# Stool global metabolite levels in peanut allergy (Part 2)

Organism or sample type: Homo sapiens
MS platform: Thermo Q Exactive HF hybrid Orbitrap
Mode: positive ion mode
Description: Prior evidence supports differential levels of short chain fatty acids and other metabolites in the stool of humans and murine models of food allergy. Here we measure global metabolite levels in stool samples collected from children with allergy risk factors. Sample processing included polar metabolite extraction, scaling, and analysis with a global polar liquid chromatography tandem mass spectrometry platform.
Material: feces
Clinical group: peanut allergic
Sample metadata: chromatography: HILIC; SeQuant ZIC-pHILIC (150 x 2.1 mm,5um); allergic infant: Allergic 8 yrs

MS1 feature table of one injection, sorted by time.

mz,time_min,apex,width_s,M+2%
192.1232,15.31,1.2e5,20,-
89.0716,15.33,1.8e5,23,-
375.2253,15.36,1.1e5,17,-
227.1393,15.51,1.8e5,13,5
150.1128,15.59,3.7e5,29,-
176.1035,15.59,1.1e5,12,-
157.0976,15.75,1.5e5,18,-
123.0922,15.75,1.1e5,21,-
203.9560,15.77,1.2e5,30,-
72.0816,15.98,2.3e5,49,-
183.1132,16.04,2.7e5,21,-
161.1289,16.15,1.1e5,22,-
166.0867,16.15,1.1e5,117,-
200.1397,16.20,1.1e5,24,-
122.0816,16.35,2.5e5,31,-
173.1289,16.41,1.3e5,30,-
227.1393,16.44,3.3e5,21,-
265.1110,16.44,2.0e5,35,-
120.1023,16.46,4.0e5,25,-
86.0971,16.46,3.1e5,65,-
213.0987,16.46,2.2e5,91,-
203.9560,16.46,1.8e5,87,-
105.0429,16.46,1.2e5,51,-
265.1123,16.52,2.2e5,26,-
134.1180,16.52,1.4e5,18,-
202.9219,16.54,4.1e5,78,-
168.9463,16.54,3.7e5,120,-
162.1128,16.54,1.6e5,31,-
123.0921,16.54,1.5e5,25,-
227.1396,16.61,1.2e5,6,-
159.1132,16.81,1.7e5,26,-
147.1130,16.83,6.3e5,18,-
174.1127,16.83,5.3e5,30,-
166.1077,16.83,3.0e5,56,-
169.0975,16.85,1.4e5,63,-
130.0867,16.85,1.3e5,38,-
298.1882,16.87,1.6e5,22,-
137.9841,16.91,5.8e5,124,-
298.1858,16.91,1.6e5,22,-
162.9294,16.96,2.0e5,77,-
